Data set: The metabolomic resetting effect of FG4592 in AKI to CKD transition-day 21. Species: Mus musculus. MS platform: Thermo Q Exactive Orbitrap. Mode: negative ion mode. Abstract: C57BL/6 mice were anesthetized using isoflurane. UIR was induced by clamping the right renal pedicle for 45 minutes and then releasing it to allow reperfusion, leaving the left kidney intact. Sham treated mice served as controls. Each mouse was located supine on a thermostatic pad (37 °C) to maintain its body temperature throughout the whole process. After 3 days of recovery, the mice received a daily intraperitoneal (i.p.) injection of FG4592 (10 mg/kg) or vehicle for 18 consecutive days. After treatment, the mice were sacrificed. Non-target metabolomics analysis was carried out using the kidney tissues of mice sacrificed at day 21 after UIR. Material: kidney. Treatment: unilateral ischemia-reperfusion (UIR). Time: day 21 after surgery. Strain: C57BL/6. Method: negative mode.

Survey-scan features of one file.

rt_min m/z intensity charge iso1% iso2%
13.80 654.164 8.3e4 - - -
13.80 353.980 7.5e4 - - -
13.80 118.014 7.5e4 - - -
13.80 161.035 6.5e4 - - -
13.80 237.061 6.4e4 - - -
13.80 127.050 6.1e4 - - -
13.83 562.315 2.0e5 - - -
13.83 845.576 2.0e5 - - -
13.83 375.185 1.5e5 - - -
13.83 848.603 1.3e5 - - -
13.83 135.019 1.2e5 - - -
13.83 824.545 1.1e5 - - -
13.83 173.117 6.6e4 - - -
13.85 312.255 6.0e5 - - -
13.85 165.934 4.2e5 - - -
13.85 546.282 2.6e5 - - -
13.85 249.150 2.5e5 - - -
13.85 351.255 1.7e5 - - -
13.85 253.093 1.0e5 - - -
13.85 816.538 7.1e4 - - -
13.85 139.050 6.0e4 - - -
13.85 794.506 4.0e4 - - -
13.88 271.228 8.6e5 1 14 -
13.88 624.225 7.5e5 1 40 -
13.88 437.268 3.1e5 - - -
13.88 92.672 2.8e5 - - -
13.88 507.315 2.4e5 - - -
13.88 339.233 2.0e5 - - -
13.88 233.154 1.4e5 - - -
13.88 149.987 1.1e5 - - -
13.88 371.156 1.1e5 - - -
13.88 178.025 9.9e4 - - -
13.88 174.022 9.0e4 - - -
13.88 529.316 7.2e4 - - -
13.88 171.019 7.1e4 - - -
13.88 159.101 4.2e4 - - -
13.91 851.565 8.7e5 1 48 20
13.91 458.274 5.4e5 - - -
13.91 327.112 4.3e5 - - -
13.91 433.264 4.1e5 1 29 -
13.91 561.224 1.4e5 1 55 -
13.91 146.023 1.3e5 - - -
13.91 870.587 1.1e5 - - -
13.91 95.023 1.0e5 - - -
13.91 860.570 9.9e4 - - -
13.91 876.576 9.8e4 - - -
13.91 123.007 9.4e4 - - -
13.91 832.606 8.7e4 - - -
13.91 417.211 8.2e4 - - -
13.91 92.956 5.8e4 - - -
13.93 151.014 2.1e5 - - -
13.93 112.022 1.9e5 - - -
13.93 834.555 1.8e5 - - -
13.93 807.502 1.4e5 - - -
13.93 745.552 1.2e5 - - -
13.93 142.086 1.2e5 - - -
13.93 102.054 1.1e5 - - -
13.93 515.124 1.1e5 - - -
13.93 849.605 1.0e5 - - -
13.93 639.202 9.5e4 - - -
13.93 327.234 9.2e4 - - -
13.93 783.502 9.2e4 - - -
13.93 872.602 8.4e4 - - -
13.93 409.246 8.2e4 - - -
13.93 138.001 7.6e4 - - -
13.93 523.332 6.2e4 - - -
13.93 839.591 6.1e4 - - -
13.93 255.197 6.0e4 - - -
13.93 94.509 4.9e4 - - -
13.96 121.998 8.1e5 1 4 -
13.96 537.348 7.9e5 1 48 12
13.96 443.248 5.7e5 1 32 -
13.96 106.003 3.4e5 - - -
13.96 227.077 2.7e5 - - -
13.96 800.546 2.5e5 - - -
13.96 449.313 2.5e5 1 29 -
13.96 319.228 2.4e5 - - -
13.96 219.051 2.4e5 - - -
13.96 157.917 2.2e5 - - -
13.96 683.425 1.5e5 - - -
13.96 208.097 1.1e5 - - -
13.96 221.081 1.1e5 - - -
13.96 489.254 9.4e4 - - -
13.96 810.566 6.9e4 - - -
13.96 837.549 6.8e4 - - -
13.98 283.265 3.8e5 1 22 -
13.98 844.572 3.7e5 - - -
13.98 391.253 3.4e5 - - -
13.98 370.161 2.7e5 - - -
13.98 570.340 2.3e5 - - -
13.98 594.379 2.0e5 - - -
13.98 862.598 1.7e5 - - -
13.98 551.310 1.4e5 - - -
13.98 793.504 1.3e5 - - -
13.98 446.969 1.2e5 - - -
13.98 820.573 1.1e5 - - -
13.98 846.581 1.0e5 - - -
13.98 887.567 1.0e5 - - -
13.98 466.331 9.8e4 - - -
13.98 342.248 8.1e4 - - -
13.98 104.042 7.4e4 - - -
13.98 528.322 6.0e4 - - -
